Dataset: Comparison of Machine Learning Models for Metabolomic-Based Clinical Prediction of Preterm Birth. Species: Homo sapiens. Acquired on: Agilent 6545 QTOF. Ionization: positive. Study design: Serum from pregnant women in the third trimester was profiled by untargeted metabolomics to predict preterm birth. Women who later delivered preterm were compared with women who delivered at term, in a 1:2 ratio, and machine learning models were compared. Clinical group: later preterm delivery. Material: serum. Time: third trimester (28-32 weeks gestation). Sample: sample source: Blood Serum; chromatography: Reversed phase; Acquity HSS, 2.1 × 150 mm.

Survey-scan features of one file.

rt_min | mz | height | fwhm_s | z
8.28 | 207.135 | 1.8e3 | 4 | -
8.28 | 240.134 | 7.7e2 | 2 | -
8.29 | 405.187 | 3.4e3 | 4 | 1
8.29 | 418.252 | 8.3e2 | 10 | -
8.29 | 291.205 | 6.7e2 | 3 | -
8.30 | 303.215 | 3.3e3 | 4 | -
8.30 | 335.182 | 2.6e3 | 5 | 1
8.30 | 347.180 | 1.2e3 | 4 | -
8.30 | 171.085 | 8.8e2 | 4 | -
8.30 | 262.177 | 6.2e2 | 7 | -
8.31 | 285.205 | 4.1e3 | 4 | 1
8.31 | 327.155 | 6.5e2 | 4 | -
8.32 | 191.598 | 1.4e3 | 4 | -
8.33 | 379.171 | 2.1e3 | 4 | 1
8.33 | 341.170 | 1.5e3 | 4 | 1
8.33 | 520.320 | 1.7e3 | 10 | 2
8.33 | 542.835 | 1.0e3 | 10 | 2
8.33 | 126.075 | 7.4e2 | 4 | -
8.34 | 396.239 | 9.3e2 | 13 | -
8.35 | 198.185 | 3.1e3 | 3 | -
8.35 | 498.307 | 1.6e3 | 10 | 2
8.35 | 158.962 | 4.4e3 | 131 | -
8.36 | 681.436 | 1.3e3 | 13 | -
8.36 | 374.226 | 9.2e2 | 14 | 2
8.36 | 638.414 | 6.7e2 | 14 | -
8.37 | 254.120 | 2.4e3 | 3 | -
8.38 | 637.410 | 2.1e3 | 13 | -
8.38 | 311.145 | 2.1e3 | 7 | 1
8.38 | 316.283 | 1.6e3 | 4 | 1
8.38 | 224.603 | 1.1e3 | 4 | 2
8.38 | 279.192 | 8.1e2 | 10 | -
8.38 | 263.161 | 4.6e3 | 4 | 1
8.38 | 351.215 | 2.7e3 | 4 | 1
8.38 | 255.156 | 1.7e3 | 4 | -
8.38 | 331.150 | 1.1e3 | 9 | -
8.38 | 453.181 | 6.0e2 | 3 | -
8.39 | 369.225 | 4.0e3 | 3 | 1
8.39 | 204.090 | 2.8e3 | 4 | 2
8.39 | 386.252 | 1.9e3 | 3 | 1
8.39 | 759.427 | 9.9e2 | 2 | 1
8.39 | 251.162 | 9.1e2 | 5 | -
8.39 | 333.166 | 1.9e3 | 4 | -
8.39 | 476.294 | 1.5e3 | 11 | 2
8.40 | 407.202 | 1.1e3 | 9 | -
8.40 | 432.309 | 7.5e2 | 4 | -
8.41 | 472.301 | 2.7e3 | 3 | -
8.41 | 450.320 | 2.7e3 | 4 | 1
8.41 | 414.298 | 1.1e3 | 3 | 1
8.41 | 725.461 | 6.3e2 | 14 | -
8.42 | 593.385 | 3.2e3 | 12 | 1
8.42 | 531.217 | 1.1e3 | 3 | 1
8.42 | 114.501 | 8.7e2 | 3 | -
8.42 | 467.166 | 2.5e3 | 3 | 1
8.42 | 307.048 | 1.9e3 | 4 | 1
8.42 | 137.523 | 9.9e2 | 3 | -
8.42 | 172.052 | 9.3e2 | 4 | -
8.42 | 473.304 | 7.0e2 | 4 | -
8.42 | 121.028 | 6.7e2 | 3 | -
8.43 | 549.359 | 4.2e3 | 12 | -
8.43 | 242.069 | 8.2e2 | 3 | -
8.43 | 93.989 | 6.8e2 | 4 | -
8.43 | 325.161 | 2.6e3 | 4 | 1
8.43 | 269.171 | 1.8e3 | 4 | 1
8.43 | 324.037 | 6.6e2 | 4 | -
8.44 | 299.182 | 2.7e3 | 3 | 1
8.44 | 275.161 | 1.1e3 | 15 | -
8.44 | 454.281 | 1.1e3 | 12 | -
8.44 | 432.267 | 8.5e2 | 10 | 2
8.44 | 544.403 | 6.8e2 | 11 | -
8.45 | 251.127 | 1.3e3 | 4 | -
8.46 | 550.362 | 1.2e3 | 11 | -
8.46 | 209.117 | 7.7e2 | 3 | -
8.46 | 454.782 | 6.2e2 | 11 | -
8.46 | 500.377 | 7.8e2 | 11 | -
8.47 | 345.166 | 9.5e2 | 9 | -
8.47 | 439.228 | 3.0e3 | 4 | 1
8.48 | 411.197 | 6.4e2 | 7 | -
8.48 | 397.218 | 1.2e3 | 3 | -
8.49 | 272.294 | 1.5e3 | 4 | -
8.51 | 319.150 | 2.7e3 | 3 | 1
8.51 | 506.336 | 1.2e3 | 11 | -
8.52 | 456.351 | 9.4e2 | 10 | -
8.52 | 171.138 | 7.0e2 | 4 | -
8.52 | 462.310 | 1.3e3 | 9 | -
8.53 | 153.127 | 8.1e2 | 4 | -
8.53 | 339.176 | 3.4e3 | 7 | 1
8.53 | 231.135 | 2.0e3 | 4 | 1
8.53 | 253.119 | 1.1e3 | 3 | -
8.54 | 209.153 | 3.5e3 | 4 | 1
8.54 | 233.609 | 8.6e2 | 4 | 2
8.54 | 659.406 | 7.1e2 | 11 | -
8.54 | 369.226 | 4.0e3 | 4 | 1
8.54 | 331.150 | 1.7e3 | 4 | -
8.54 | 121.088 | 6.0e2 | 4 | -
8.55 | 213.096 | 1.7e3 | 4 | 2
8.56 | 330.299 | 1.2e3 | 4 | 1
8.56 | 122.096 | 9.0e2 | 6 | -
8.57 | 303.155 | 1.3e3 | 4 | -
8.57 | 306.203 | 1.2e3 | 3 | -
8.57 | 305.171 | 9.3e2 | 6 | -
8.57 | 331.223 | 6.5e2 | 4 | -
8.57 | 269.208 | 6.4e2 | 3 | -
8.58 | 445.198 | 6.8e2 | 11 | -
8.58 | 637.894 | 6.4e2 | 10 | -
8.58 | 361.160 | 7.5e2 | 5 | -
8.59 | 615.380 | 1.1e3 | 10 | -
8.59 | 186.185 | 2.6e3 | 3 | -
8.59 | 453.166 | 7.7e2 | 4 | -
8.60 | 415.209 | 1.5e3 | 4 | 1
8.60 | 321.166 | 8.0e2 | 4 | -
8.60 | 207.135 | 9.8e2 | 4 | -
8.62 | 286.143 | 3.6e3 | 4 | 1
8.62 | 347.181 | 1.5e3 | 4 | -
8.62 | 195.583 | 1.3e3 | 4 | 2
8.62 | 491.298 | 9.7e2 | 15 | -
8.63 | 469.286 | 1.0e3 | 14 | -
8.63 | 315.155 | 9.1e2 | 5 | -
8.63 | 355.148 | 7.7e2 | 3 | -
8.63 | 277.140 | 1.2e3 | 4 | -
8.64 | 405.186 | 9.9e2 | 5 | -
8.64 | 379.207 | 9.2e2 | 3 | -
8.64 | 593.869 | 8.2e2 | 10 | -
8.64 | 615.882 | 7.3e2 | 9 | -
8.64 | 332.314 | 1.1e3 | 3 | -
8.65 | 272.294 | 1.6e3 | 5 | 1
8.65 | 313.125 | 6.4e2 | 3 | -
8.65 | 571.354 | 1.5e3 | 9 | 2
8.65 | 98.984 | 1.2e3 | 6 | -
8.65 | 352.983 | 1.2e3 | 5 | -
8.65 | 252.122 | 1.1e3 | 4 | -
8.65 | 135.080 | 8.4e2 | 4 | -
8.65 | 519.312 | 6.6e2 | 11 | -
8.66 | 348.988 | 4.1e3 | 4 | 1
8.66 | 273.145 | 3.7e3 | 3 | 1
8.66 | 251.163 | 2.2e3 | 3 | -
8.66 | 317.134 | 1.2e3 | 3 | -
8.66 | 261.145 | 8.4e2 | 5 | -
8.66 | 447.775 | 6.7e2 | 13 | -
8.66 | 469.788 | 6.2e2 | 12 | -
8.66 | 523.301 | 6.2e2 | 2 | -
8.67 | 289.176 | 1.7e3 | 4 | -
8.67 | 327.006 | 1.5e3 | 6 | -
8.67 | 239.124 | 1.2e3 | 3 | -
8.67 | 407.202 | 7.1e2 | 6 | -
8.67 | 165.572 | 6.5e2 | 4 | -
8.67 | 325.197 | 1.3e3 | 3 | 1
8.67 | 329.004 | 1.3e3 | 6 | -
8.67 | 417.223 | 6.8e2 | 4 | -
8.68 | 373.254 | 1.9e3 | 6 | 1
8.68 | 212.200 | 7.2e2 | 3 | -
8.69 | 339.213 | 9.4e2 | 4 | -
8.70 | 271.189 | 1.6e3 | 4 | -
8.70 | 447.273 | 1.4e3 | 15 | -
8.70 | 549.344 | 1.2e3 | 11 | -
8.70 | 373.151 | 7.5e2 | 4 | -
8.70 | 184.590 | 2.1e3 | 4 | 2
8.70 | 257.174 | 2.1e3 | 4 | 1
8.71 | 341.171 | 3.1e3 | 6 | 1
8.71 | 345.202 | 1.6e3 | 6 | 1
8.71 | 334.258 | 1.4e3 | 4 | -
8.71 | 164.077 | 1.3e3 | 3 | -
8.71 | 327.155 | 8.4e2 | 4 | -
8.72 | 200.106 | 1.4e3 | 4 | -
8.72 | 301.251 | 7.2e2 | 4 | -
8.72 | 361.257 | 3.2e3 | 3 | 1
8.72 | 343.247 | 3.1e3 | 3 | 1
8.72 | 517.275 | 1.7e3 | 3 | 1
8.73 | 549.842 | 7.1e2 | 12 | -
8.73 | 330.299 | 2.9e3 | 4 | 1
8.73 | 425.260 | 1.7e3 | 12 | 2
8.74 | 475.286 | 6.2e2 | 10 | -
8.74 | 363.176 | 1.2e3 | 5 | -
8.74 | 257.302 | 1.1e3 | 8 | -
8.74 | 403.748 | 8.4e2 | 12 | -
8.74 | 316.187 | 8.2e2 | 6 | -
8.75 | 221.150 | 3.0e3 | 7 | 1
8.75 | 527.328 | 1.1e3 | 10 | 2
8.75 | 235.166 | 1.2e3 | 8 | -
8.76 | 128.951 | 1.6e3 | 125 | -
8.76 | 381.735 | 6.8e2 | 12 | -
8.76 | 309.159 | 4.4e3 | 3 | 1
8.76 | 96.960 | 6.6e2 | 86 | -
8.77 | 403.247 | 2.1e3 | 12 | -
8.77 | 237.145 | 7.7e2 | 5 | -
8.77 | 783.505 | 6.3e2 | 13 | -
8.79 | 739.479 | 1.3e3 | 12 | -
8.79 | 621.416 | 1.3e3 | 6 | 1
8.79 | 505.316 | 9.8e2 | 10 | 2
8.80 | 381.234 | 1.7e3 | 13 | -
8.81 | 398.240 | 3.7e3 | 3 | 1
8.81 | 329.228 | 3.3e3 | 5 | -
8.81 | 386.252 | 6.7e2 | 4 | -
8.81 | 468.306 | 7.6e2 | 4 | -
8.82 | 351.214 | 7.1e2 | 5 | -
8.82 | 481.290 | 6.1e2 | 9 | 3
8.83 | 453.244 | 2.8e3 | 3 | 1
8.83 | 412.319 | 2.5e3 | 5 | -
8.83 | 163.585 | 1.7e3 | 4 | 2
8.83 | 331.141 | 7.8e2 | 4 | -
8.84 | 431.261 | 8.2e2 | 5 | -
8.84 | 777.392 | 1.2e3 | 3 | 1
8.84 | 269.171 | 7.4e2 | 5 | -
8.85 | 413.323 | 6.7e2 | 6 | -
8.85 | 432.250 | 1.4e3 | 5 | 1
8.85 | 181.075 | 1.1e3 | 4 | -
8.85 | 795.358 | 1.0e3 | 2 | 1
8.85 | 823.377 | 9.5e2 | 3 | 1
8.85 | 335.145 | 7.2e2 | 4 | -
8.86 | 695.453 | 2.6e3 | 11 | 1
8.86 | 172.169 | 2.0e3 | 4 | -
8.86 | 160.562 | 1.7e3 | 4 | 2
8.86 | 254.100 | 1.4e3 | 4 | 2
8.86 | 404.217 | 8.8e2 | 3 | -
8.86 | 233.586 | 1.5e3 | 4 | 2
8.89 | 564.346 | 7.1e2 | 14 | -
8.90 | 651.427 | 4.1e3 | 11 | 1
8.90 | 323.146 | 2.0e3 | 8 | -
8.90 | 483.302 | 7.0e2 | 12 | -
8.91 | 449.213 | 1.0e3 | 4 | -
8.91 | 369.226 | 6.3e2 | 5 | -
8.92 | 335.182 | 1.4e3 | 5 | -
8.92 | 251.198 | 7.2e2 | 7 | -
8.93 | 325.162 | 3.7e3 | 4 | 1
8.93 | 359.218 | 2.4e3 | 3 | -
8.93 | 316.187 | 2.3e3 | 3 | -
8.93 | 267.156 | 9.0e2 | 5 | -
8.93 | 319.187 | 8.9e2 | 15 | -
8.93 | 501.175 | 7.2e2 | 4 | -
8.93 | 314.304 | 7.3e2 | 6 | -
8.94 | 285.106 | 3.4e3 | 2 | 1
8.94 | 289.137 | 1.8e3 | 3 | -
8.94 | 369.127 | 1.6e3 | 3 | -
8.94 | 569.327 | 1.2e3 | 3 | 1
8.94 | 483.254 | 1.1e3 | 3 | 1
8.94 | 353.093 | 7.2e2 | 2 | -
8.94 | 125.986 | 2.8e3 | 131 | -
8.94 | 299.080 | 2.4e3 | 5 | 1
8.94 | 238.110 | 1.8e3 | 4 | -
8.94 | 297.109 | 1.6e3 | 4 | 1
8.94 | 203.102 | 1.3e3 | 4 | -
8.94 | 336.177 | 1.0e3 | 4 | -
8.94 | 284.116 | 7.2e2 | 3 | -
8.94 | 355.213 | 6.2e2 | 3 | -
8.95 | 226.951 | 3.5e3 | 2 | -
8.95 | 90.976 | 1.8e3 | 3 | -
8.95 | 353.132 | 1.8e3 | 3 | -
8.95 | 271.086 | 1.7e3 | 4 | 1
8.95 | 285.146 | 1.6e3 | 3 | -
8.95 | 197.085 | 1.5e3 | 4 | -
8.95 | 243.090 | 9.9e2 | 3 | -
8.95 | 244.128 | 9.6e2 | 5 | -
8.95 | 288.921 | 7.6e2 | 2 | -
8.95 | 243.941 | 7.2e2 | 3 | -
8.95 | 331.150 | 3.9e3 | 3 | 1
8.95 | 396.240 | 6.8e2 | 4 | -
8.96 | 447.195 | 1.7e3 | 2 | 1
8.96 | 380.255 | 1.2e3 | 7 | 1
8.96 | 357.202 | 9.5e2 | 4 | -
8.96 | 602.445 | 7.9e2 | 11 | -
8.96 | 343.186 | 6.4e2 | 5 | -
8.96 | 497.270 | 4.6e3 | 5 | 1
8.96 | 278.208 | 1.7e3 | 6 | -
8.96 | 319.150 | 1.1e3 | 3 | -
8.96 | 327.192 | 1.1e3 | 7 | -
8.96 | 341.132 | 6.6e2 | 3 | -
8.97 | 235.166 | 1.9e3 | 6 | -
8.97 | 353.191 | 1.3e3 | 5 | -
8.97 | 542.332 | 9.7e2 | 13 | 2
8.97 | 420.258 | 9.7e2 | 3 | 1
8.97 | 644.401 | 7.3e2 | 12 | 2
8.97 | 191.179 | 1.5e3 | 4 | -
8.97 | 465.244 | 6.3e2 | 3 | -
8.99 | 209.190 | 3.5e3 | 4 | 1
8.99 | 520.821 | 7.4e2 | 13 | 2
8.99 | 135.116 | 6.1e2 | 4 | -
8.99 | 505.178 | 6.1e2 | 4 | -
8.99 | 183.080 | 8.5e2 | 3 | -
9.00 | 119.085 | 3.1e3 | 4 | -
9.00 | 281.137 | 1.1e3 | 4 | -
9.00 | 135.080 | 9.8e2 | 4 | -
9.00 | 107.085 | 6.8e2 | 4 | -
9.00 | 846.440 | 1.9e3 | 2 | 1
9.00 | 247.596 | 1.1e3 | 4 | 2
9.00 | 495.829 | 6.8e2 | 13 | 2
9.01 | 227.082 | 1.9e3 | 4 | 2
9.01 | 520.320 | 1.6e3 | 13 | -
9.01 | 234.148 | 8.8e2 | 4 | -
9.01 | 867.369 | 6.4e2 | 3 | 1
9.01 | 458.252 | 6.3e2 | 3 | -
9.01 | 622.387 | 7.4e2 | 13 | 2
9.02 | 498.808 | 1.2e3 | 12 | 2
9.02 | 285.203 | 9.7e2 | 4 | -
9.02 | 91.054 | 7.3e2 | 4 | -
9.02 | 490.289 | 2.5e3 | 4 | 1
9.02 | 600.374 | 7.3e2 | 11 | -
9.03 | 253.631 | 1.8e3 | 5 | 2
9.03 | 558.419 | 9.7e2 | 10 | -
9.04 | 498.307 | 2.0e3 | 12 | -
9.04 | 805.411 | 1.9e3 | 3 | 1
9.04 | 393.222 | 2.2e3 | 6 | 1
9.05 | 186.185 | 3.0e3 | 5 | 1
9.05 | 379.171 | 1.8e3 | 4 | 1
9.05 | 569.328 | 8.5e2 | 3 | -
9.06 | 476.796 | 1.5e3 | 12 | -
9.06 | 369.226 | 1.1e3 | 4 | 1
9.06 | 239.161 | 1.0e3 | 4 | -
9.07 | 176.143 | 3.3e3 | 5 | 1
9.07 | 247.166 | 9.4e2 | 4 | -
9.07 | 359.218 | 1.8e3 | 5 | 1
9.08 | 476.294 | 2.7e3 | 13 | -
9.08 | 121.088 | 6.8e2 | 6 | -
9.09 | 473.816 | 8.8e2 | 12 | 2
9.09 | 122.096 | 8.3e2 | 9 | -
9.10 | 454.782 | 1.6e3 | 13 | -
9.10 | 198.185 | 7.6e2 | 5 | -
9.11 | 190.159 | 2.8e3 | 6 | 1
9.11 | 219.137 | 9.6e2 | 5 | -
9.11 | 241.119 | 7.5e2 | 4 | -
9.12 | 454.281 | 3.3e3 | 13 | 1
9.12 | 451.803 | 1.0e3 | 14 | 2
9.12 | 307.223 | 8.7e2 | 7 | -
9.13 | 274.179 | 8.8e2 | 4 | -
9.13 | 514.392 | 8.7e2 | 10 | -
9.13 | 578.361 | 7.7e2 | 12 | 2
9.14 | 344.314 | 2.0e3 | 4 | -
9.14 | 323.147 | 1.4e3 | 5 | -
9.15 | 279.192 | 8.0e2 | 9 | -
9.15 | 497.270 | 1.2e3 | 3 | -
9.16 | 518.322 | 2.4e3 | 5 | -
9.16 | 556.348 | 6.9e2 | 12 | -
9.16 | 494.322 | 1.1e3 | 5 | -
9.17 | 303.192 | 2.2e3 | 4 | -
9.17 | 540.304 | 8.3e2 | 4 | -
9.17 | 637.393 | 6.7e2 | 11 | 2
9.17 | 335.161 | 3.4e3 | 4 | 1
9.17 | 425.213 | 2.2e3 | 4 | 1
9.17 | 278.638 | 8.2e2 | 5 | -
9.17 | 275.161 | 6.2e2 | 11 | -
9.18 | 432.268 | 4.1e3 | 12 | 2
9.18 | 259.166 | 6.7e2 | 6 | -
9.19 | 841.547 | 7.2e2 | 11 | -
9.20 | 429.790 | 1.0e3 | 14 | -
9.21 | 542.323 | 2.5e3 | 4 | 1
9.21 | 564.304 | 7.0e2 | 4 | -
9.21 | 361.160 | 6.8e2 | 5 | -
9.21 | 290.638 | 6.7e2 | 4 | -
9.21 | 495.189 | 2.2e3 | 3 | 1
9.21 | 235.166 | 2.0e3 | 6 | -
9.21 | 365.171 | 1.4e3 | 4 | 1
9.21 | 540.246 | 1.2e3 | 3 | -
9.21 | 512.215 | 1.1e3 | 3 | -
9.21 | 615.380 | 9.6e2 | 12 | 2
9.21 | 341.171 | 7.7e2 | 11 | -
9.22 | 407.777 | 1.0e3 | 11 | -
9.22 | 324.141 | 9.8e2 | 4 | -
9.22 | 489.241 | 9.7e2 | 4 | -
9.22 | 332.278 | 8.1e2 | 4 | -
9.22 | 445.278 | 3.4e3 | 4 | 1
9.22 | 242.116 | 2.8e3 | 4 | 2
9.22 | 483.225 | 1.0e3 | 3 | -
9.22 | 249.145 | 6.4e2 | 5 | -
9.23 | 427.267 | 1.5e3 | 3 | 1
9.23 | 476.325 | 1.4e3 | 9 | -
9.23 | 191.179 | 9.9e2 | 4 | -
9.23 | 462.304 | 7.8e2 | 4 | -
9.23 | 385.197 | 9.8e2 | 5 | -
9.23 | 470.366 | 6.8e2 | 11 | -
9.25 | 293.207 | 2.1e3 | 5 | 1
9.25 | 315.191 | 6.9e2 | 4 | -
9.25 | 410.255 | 3.9e3 | 12 | 2
9.25 | 797.521 | 1.4e3 | 13 | -
9.26 | 397.254 | 2.0e3 | 3 | -
9.26 | 593.366 | 1.5e3 | 12 | -
9.26 | 511.286 | 1.3e3 | 5 | 1
9.26 | 289.236 | 1.1e3 | 3 | -
9.26 | 145.122 | 9.6e2 | 4 | -
9.27 | 388.743 | 1.6e3 | 13 | -
9.27 | 593.868 | 8.6e2 | 12 | -
9.27 | 325.175 | 6.2e2 | 13 | -
9.28 | 186.185 | 2.5e3 | 4 | 1
9.29 | 310.200 | 2.8e3 | 4 | -
9.29 | 753.495 | 2.8e3 | 11 | 1
9.29 | 227.200 | 1.4e3 | 4 | -
9.30 | 571.354 | 1.9e3 | 13 | -
9.30 | 265.178 | 8.8e2 | 4 | -
9.30 | 305.207 | 8.6e2 | 5 | -
9.30 | 568.876 | 6.7e2 | 13 | -
9.31 | 388.241 | 3.3e3 | 12 | 1
9.31 | 381.259 | 3.0e3 | 5 | 1
9.31 | 279.098 | 1.6e3 | 4 | -
9.31 | 379.171 | 1.4e3 | 5 | 1
9.31 | 358.257 | 1.1e3 | 4 | -
9.31 | 295.189 | 9.5e2 | 4 | -
9.32 | 571.855 | 1.0e3 | 14 | 2
9.33 | 359.218 | 1.5e3 | 5 | 1
9.34 | 516.304 | 3.1e3 | 4 | 1
9.34 | 266.639 | 2.7e3 | 4 | 2
9.34 | 679.457 | 9.1e2 | 9 | 1
9.35 | 431.296 | 3.8e3 | 6 | 1
9.35 | 549.341 | 3.2e3 | 13 | 2
